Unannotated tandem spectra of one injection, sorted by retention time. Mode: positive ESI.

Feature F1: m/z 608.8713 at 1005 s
strong (>30%): 200.953 225.054 226.950 336.924
medium (5-30%): 216.925 232.901 257.244 284.970 301.220 307.002 307.018 311.038 336.956 337.931 361.028 362.926 379.913 398.824 404.912 404.927 404.954 430.911 447.901 472.906 497.002 539.001 566.890 606.513

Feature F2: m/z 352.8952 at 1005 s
strong (>30%): 245.117
medium (5-30%): 195.874 200.984 203.066 208.890 216.920 218.918 222.860 226.216 226.956 236.872 246.121 250.994 255.307 256.931 266.985 276.162 280.948 281.102 291.958 301.283 305.052 318.064 319.031 319.231 324.126 351.296 351.336

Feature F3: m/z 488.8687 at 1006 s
strong (>30%): 216.922 226.950
medium (5-30%): 198.954 216.936 218.920 225.054 252.991 261.261 282.977 284.955 286.810 288.932 294.944 296.870 336.935 352.897 352.913 354.902 361.033 366.975 372.934 396.815 407.813 420.885 423.004 423.080 431.026 456.970

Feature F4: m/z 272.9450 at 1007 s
strong (>30%): 225.051 227.057
medium (5-30%): 196.131 197.146 200.826 208.062 208.095 208.935 211.060 215.219 226.046 226.060 226.087 236.870 248.007 255.116 256.267 257.174 265.115 268.074 271.216

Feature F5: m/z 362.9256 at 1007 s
strong (>30%): 226.950
medium (5-30%): 221.867 225.054 226.057 227.961 245.116 302.121 304.902
weak (<5%): 194.996 195.116 209.078 217.012 218.868 225.039 225.078 226.156 226.977 228.950 247.030 253.015 255.231 265.135 266.940 267.178 281.921 283.174 288.180 361.305

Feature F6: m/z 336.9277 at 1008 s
strong (>30%): 225.051 245.117 267.101
medium (5-30%): 198.977 199.874 200.871 200.958 203.066 208.886 226.216 226.967 227.053 234.096 234.940 236.936 237.889 247.297 249.071 251.178 255.897 256.264 257.150 270.098 270.869 289.052 294.244 307.034 311.035

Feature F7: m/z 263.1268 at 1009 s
strong (>30%): 203.071 204.071
medium (5-30%): 194.994 201.032 203.020 203.031 203.088 203.184 204.955 205.218 245.058 245.135 251.018

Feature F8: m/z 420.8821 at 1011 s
strong (>30%): 216.923 226.956
medium (5-30%): 211.211 217.010 218.865 218.918 223.000 225.057 225.076 226.057 226.945 226.973 265.946 267.095 276.990 279.095 286.971 303.040 319.899 332.997 334.966 352.991 355.010 356.005 362.939 368.939 405.335 419.366

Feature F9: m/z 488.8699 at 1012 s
strong (>30%): 216.923 225.052 226.949
medium (5-30%): 198.956 200.954 218.917 226.981 227.120 228.983 232.910 254.950 256.963 284.944 301.246 318.955 327.007 334.924 336.914 345.003 352.899 354.886 356.910 362.926 368.842 381.029 425.357 430.908 453.372

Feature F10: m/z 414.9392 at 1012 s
strong (>30%): 226.951
medium (5-30%): 208.952 210.989 213.017 219.047 220.933 222.913 225.057 271.885 273.974 278.889 285.019 288.921 294.908 299.137 307.004 324.989 345.045 345.076 346.067 356.913 384.988 386.121 387.987 394.200 413.198 413.269 413.299

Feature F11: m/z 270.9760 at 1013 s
strong (>30%): 225.050
medium (5-30%): 195.101 201.010 201.129 203.073 205.069 207.120 208.101 209.960 210.982 216.920 219.110 224.988 225.076 226.057 228.210 237.037 241.139 251.183 251.202 251.217 253.098 255.119 256.267 266.075 268.967 269.098

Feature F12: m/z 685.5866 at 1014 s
strong (>30%): 225.050 226.952 685.597
medium (5-30%): 200.953 216.926 262.926 265.045 288.919 310.926 335.019 361.023 362.930 398.898 403.077 414.931 429.013 430.910 430.947 453.254 466.800 486.993 504.835 546.921 550.921 594.021 658.123 683.543 683.572

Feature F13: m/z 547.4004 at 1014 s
strong (>30%): 226.950 305.138 323.145
medium (5-30%): 200.951 211.020 216.924 220.947 225.057 265.045 265.050 272.942 273.936 273.953 288.924 294.940 305.159 306.141 307.002 323.092 324.148 327.073 345.076 361.022 365.138 367.056 435.048 479.239 522.069

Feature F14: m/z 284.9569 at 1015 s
strong (>30%): 198.089 199.025 211.866 212.957 216.183 219.811 220.986 222.216 223.048 224.098 225.055 227.210 227.981 241.168 243.890 245.116 246.123 252.186 268.132 281.263 283.205

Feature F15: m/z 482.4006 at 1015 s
strong (>30%): 226.951 283.176
medium (5-30%): 195.135 200.949 210.979 212.037 215.201 218.922 225.057 225.060 226.129 277.064 284.175 284.249 288.916 288.963 300.899 301.156 326.883 327.007 345.055 361.020 364.948 367.052 387.985 405.067 412.161 414.940

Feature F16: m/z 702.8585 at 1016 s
strong (>30%): 226.952 430.912
medium (5-30%): 225.053 226.983 265.044 361.032 362.928 431.917 498.900 564.990
weak (<5%): 216.926 227.952 227.975 247.039 284.954 294.930 306.889 315.014 325.003 352.898 362.024 363.921 379.353 430.974 496.995 498.938 499.902 566.890

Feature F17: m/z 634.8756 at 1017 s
strong (>30%): 225.054 226.951 362.925 430.915
medium (5-30%): 226.054 294.929 361.024 362.022 362.974 363.930 430.954 431.921 457.889 498.900 566.887
weak (<5%): 200.951 226.895 226.985 280.899 293.055 315.015 363.019 364.934 380.894 420.886 428.888 454.380 498.929

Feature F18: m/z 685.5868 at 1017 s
strong (>30%): 225.053 226.951 685.594
medium (5-30%): 200.951 226.976 267.096 267.109 287.034 288.923 325.009 355.017 362.927 372.990 412.836 412.902 414.936 426.361 430.908 430.931 452.841 484.849 519.995 556.887 566.889 615.214 624.850 633.973 683.574

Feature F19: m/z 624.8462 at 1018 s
strong (>30%): 225.052 226.951
medium (5-30%): 198.957 216.922 226.057 227.953 242.923 267.101 270.981 288.911 288.923 294.938 300.895 327.017 352.886 352.900 355.005 361.030 362.031 362.932 367.025 420.881 424.898 428.932 430.915 430.954 503.041 556.866

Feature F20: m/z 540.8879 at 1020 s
strong (>30%): 200.952 226.952 327.200 336.926
medium (5-30%): 198.955 200.967 200.981 216.923 225.045 225.055 225.067 226.966 228.953 239.148 242.921 267.098 270.977 272.945 284.977 288.912 294.918 311.033 335.033 361.033 404.915 406.035 407.026 470.916

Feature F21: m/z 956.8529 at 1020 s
strong (>30%): 226.951 599.504 659.599 660.607
medium (5-30%): 198.959 200.952 225.062 263.234 267.101 294.938 361.030 362.913 362.930 397.372 398.378 430.914 599.549 600.491 659.561 659.651 660.630 661.606 760.858
weak (<5%): 261.217 293.043 419.055 425.066 601.520

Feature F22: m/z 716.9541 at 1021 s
strong (>30%): 225.052 226.951
medium (5-30%): 198.955 200.952 210.978 242.928 242.943 267.103 288.932 310.942 336.928 361.026 362.922 374.920 379.020 394.993 403.067 414.963 430.918 430.930 442.866 444.864 446.888 447.905 486.974 599.001 649.982 650.927

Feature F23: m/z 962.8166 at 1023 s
strong (>30%): 226.950 962.807
medium (5-30%): 200.950 225.053 227.955 242.927 294.939 294.946 362.927 430.919 472.897 621.504 681.572
weak (<5%): 232.895 252.970 267.920 272.696 284.954 288.930 293.030 309.267 566.882 621.468 659.586 661.581 695.370 724.073 780.881

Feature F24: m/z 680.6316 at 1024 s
strong (>30%): 226.952 383.367
medium (5-30%): 198.959 225.053 243.209 270.977 361.035 381.351 383.403 384.368 495.266 496.276 663.458 663.609
weak (<5%): 200.957 207.216 257.224 281.240 315.307 360.944 362.928 379.028 385.374 430.912 439.204 663.425 664.453 664.568

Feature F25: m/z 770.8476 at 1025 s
strong (>30%): 226.952
medium (5-30%): 200.951 225.052 294.945 361.030 362.930 430.912 496.998 498.905 566.898 634.882
weak (<5%): 198.955 198.963 216.915 226.975 227.951 232.911 242.930 281.915 288.926 293.039 310.023 333.024 336.931 383.006 409.148 412.972 430.947

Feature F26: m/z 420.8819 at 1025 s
strong (>30%): 216.922 225.057 226.949
medium (5-30%): 198.953 201.955 203.071 217.118 218.918 227.006 232.910 239.152 242.065 242.949 245.116 245.130 245.219 246.116 260.111 260.242 288.922 307.882 320.003 321.014 321.124 344.989 365.139 400.057 419.332

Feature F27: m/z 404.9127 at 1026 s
strong (>30%): 200.952
medium (5-30%): 195.124 200.999 206.913 214.949 216.919 217.017 225.076 225.908 226.949 245.169 249.077 250.112 254.916 270.981 289.213 297.176 301.049 304.972 319.004 329.792 334.031 339.033 345.123 360.321 370.375 380.812 390.235

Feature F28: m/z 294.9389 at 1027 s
strong (>30%): 203.072 225.052 226.952
medium (5-30%): 203.162 205.083 215.028 216.145 217.037 224.064 225.029 226.053 227.041 227.056 227.958 229.052 235.144 236.105 237.110 238.146 238.910 261.246 266.040 266.078 267.290 276.890 277.178 280.278 292.160

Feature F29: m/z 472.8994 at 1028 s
strong (>30%): 200.953 226.951
medium (5-30%): 201.956 208.873 216.915 219.099 225.056 225.071 228.957 230.008 242.146 278.893 288.915 294.913 327.019 327.195 334.826 336.927 336.956 338.951 353.808 359.169 366.251 369.213 382.029 407.010 411.004 471.332

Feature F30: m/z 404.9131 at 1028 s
strong (>30%): 200.952
medium (5-30%): 196.156 200.976 203.909 206.990 208.015 218.945 225.037 225.878 226.948 245.125 268.104 279.044 279.116 280.986 287.215 299.272 307.275 311.035 319.992 324.223 336.973 345.074 348.984 359.094 379.044 380.039 403.365

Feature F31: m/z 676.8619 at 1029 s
strong (>30%): 200.945 200.955 225.055 226.952 336.927 383.366 404.906 404.917 472.902
medium (5-30%): 216.932 227.946 232.893 242.924 267.043 267.103 293.038 294.940 361.013 362.928 362.944 379.333 384.857 456.931 472.910 476.005 540.890 608.875 674.953

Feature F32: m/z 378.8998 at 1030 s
strong (>30%): 200.945 208.879 226.889 236.928 243.979 248.910 250.086 264.035 336.969 337.971 377.301
medium (5-30%): 195.133 195.144 198.943 210.986 215.109 220.881 234.900 235.947 243.028 257.179 259.162 263.132 277.007 279.907 283.169 308.933 310.844

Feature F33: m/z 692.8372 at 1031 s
strong (>30%): 226.952
medium (5-30%): 200.951 216.924 218.927 225.052 288.155 288.922 293.042 352.899 361.030 362.910 420.880 430.909 472.909 488.872 490.876 542.955 554.948 557.864 566.893 624.837
weak (<5%): 322.963 327.012 336.929 427.215 436.866 489.893 663.923

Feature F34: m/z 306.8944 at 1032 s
strong (>30%): 203.072 245.121
medium (5-30%): 203.123 221.059 225.027 225.057 229.157 230.087 237.997 240.989 243.131 246.155 247.123 249.214 261.996 272.205 280.865 286.325 288.160 289.125 291.788 304.843

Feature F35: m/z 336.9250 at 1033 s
strong (>30%): 200.956 225.055 245.120
medium (5-30%): 195.114 202.963 214.927 225.096 226.896 228.182 235.149 236.870 245.097 247.115 249.935 254.894 259.016 260.245 267.080 267.095 267.111 267.956 268.270 283.115 294.919 295.011 301.214 305.151 319.256

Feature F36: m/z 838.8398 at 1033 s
strong (>30%): 226.951
medium (5-30%): 226.973 294.937 362.927 430.912 566.884 566.890 634.873 702.857
weak (<5%): 198.957 200.958 216.927 218.921 225.049 227.953 238.909 361.021 362.970 372.984 383.014 441.943 498.867 527.946 540.881 567.894 592.896 703.018 770.860

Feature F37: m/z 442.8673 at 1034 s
strong (>30%): 216.899 219.175 226.951 244.869 252.984 306.902 309.070 391.345 441.299
medium (5-30%): 209.123 226.875 237.979 238.908 240.909 258.901 262.928 271.860 280.966 298.100 298.989 304.149 314.216 320.014 326.009 330.992 344.980 420.951 441.189

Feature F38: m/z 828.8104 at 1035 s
strong (>30%): 226.951
medium (5-30%): 200.951 225.054 226.985 242.925 270.980 293.037 335.022 336.913 361.026 362.927 420.887 430.914 498.906 692.835
weak (<5%): 216.924 228.957 300.890 308.894 361.049 363.930 404.913 477.976 553.522 554.880 556.866 559.288 566.872

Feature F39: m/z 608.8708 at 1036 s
strong (>30%): 200.951 225.048 226.953 336.925 404.908
medium (5-30%): 227.003 242.930 265.053 267.100 294.937 309.277 309.291 312.045 333.024 336.958 337.938 352.899 362.925 371.165 371.718 379.032 403.072 404.928 408.013 420.890 422.879 430.918 472.900

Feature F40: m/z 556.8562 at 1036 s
strong (>30%): 216.922 225.054 226.951 352.900
medium (5-30%): 198.967 200.950 220.933 226.972 242.925 265.043 270.973 284.956 284.995 293.040 294.943 300.898 327.013 336.926 336.957 361.027 362.924 371.232 394.997 420.880 422.880 430.909 539.420 548.000

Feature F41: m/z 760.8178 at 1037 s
strong (>30%): 226.953
medium (5-30%): 200.954 216.922 216.934 225.053 226.054 227.944 267.096 288.928 361.028 362.927 422.875 430.913 448.886 488.868 497.005 580.966
weak (<5%): 200.984 210.983 226.991 242.924 284.908 311.041 352.906 385.002 425.825 472.883 472.904

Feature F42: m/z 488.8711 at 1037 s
strong (>30%): 216.926 226.948
medium (5-30%): 198.960 200.954 218.925 225.053 226.051 284.999 285.282 286.976 288.915 296.794 308.142 320.989 335.009 336.807 350.987 352.900 352.909 354.895 354.997 367.047 372.899 410.867 421.045 428.798 471.794 473.805

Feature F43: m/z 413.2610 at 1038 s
strong (>30%): 226.951
medium (5-30%): 198.954 205.131 209.116 216.925 218.150 218.915 232.904 242.010 265.048 275.029 277.911 278.909 285.016 289.903 301.961 311.962 319.899 333.140 340.870 345.059 345.078 345.097 383.248 384.258 387.981 393.335 395.378

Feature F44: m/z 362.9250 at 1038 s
strong (>30%): 225.056 226.953
medium (5-30%): 217.024 274.927
weak (<5%): 194.984 195.191 207.865 208.888 219.029 225.282 226.924 226.988 227.074 228.948 239.031 245.133 263.922 269.035 279.111 294.882 317.172 336.933 343.104 346.150 349.141 360.238 361.209 361.276

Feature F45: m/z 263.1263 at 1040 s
strong (>30%): 203.071
medium (5-30%): 197.030 197.043 203.085 203.089 204.003 204.088 206.090 208.134 213.082 229.036 231.029 249.040 261.241
weak (<5%): 208.890 209.171 214.024 231.899 256.201

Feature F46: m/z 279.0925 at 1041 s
strong (>30%): 279.094
medium (5-30%): 201.046 219.057 238.045
weak (<5%): 197.004 200.871 201.075 202.040 202.999 203.103 204.073 204.228 209.969 213.015 220.054 220.073 220.931 225.055 232.032 235.193 250.179 258.982 262.053 265.252

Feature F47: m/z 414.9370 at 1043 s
strong (>30%): 225.054 226.953
medium (5-30%): 197.204 198.951 202.029 207.102 210.982 211.977 220.932 220.970 226.055 237.190 248.060 253.883 271.158 274.090 277.917 284.869 285.896 288.920 301.142 345.075 355.289 381.927 387.988 396.415 406.914 413.273

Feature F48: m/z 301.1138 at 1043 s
strong (>30%): 245.118
medium (5-30%): 201.051 206.204 207.192 209.154 225.110 232.907 235.205 239.168 239.237 243.088 247.244 257.243 265.219 271.221 294.257 299.145
weak (<5%): 203.927 205.192 208.837 224.968 244.213 244.759 261.315 267.233 269.133 279.707 285.909

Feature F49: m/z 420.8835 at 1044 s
strong (>30%): 216.922 226.951 239.146
medium (5-30%): 200.863 201.019 210.880 217.007 225.050 226.055 227.951 239.087 242.074 271.242 277.989 288.935 300.919 304.961 305.924 327.020 328.867 352.158 352.999 353.926 363.187 379.031 385.347 394.863 403.346

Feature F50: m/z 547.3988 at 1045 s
strong (>30%): 226.952 305.138
medium (5-30%): 200.953 225.053 225.067 226.967 227.051 277.912 305.165 305.193 306.140 323.095 323.142 323.157 336.784 336.799 344.861 346.947 346.952 350.992 361.028 362.931 365.140 367.045 370.981 398.826 435.051 471.793

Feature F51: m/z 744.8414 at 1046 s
strong (>30%): 225.050 226.952
medium (5-30%): 200.951 218.919 228.956 242.928 267.926 270.976 300.890 315.031 333.031 336.925 361.026 362.921 369.957 370.941 379.905 380.025 404.914 406.070 430.905 430.922 472.898 498.893 540.853 540.889 608.873 676.878
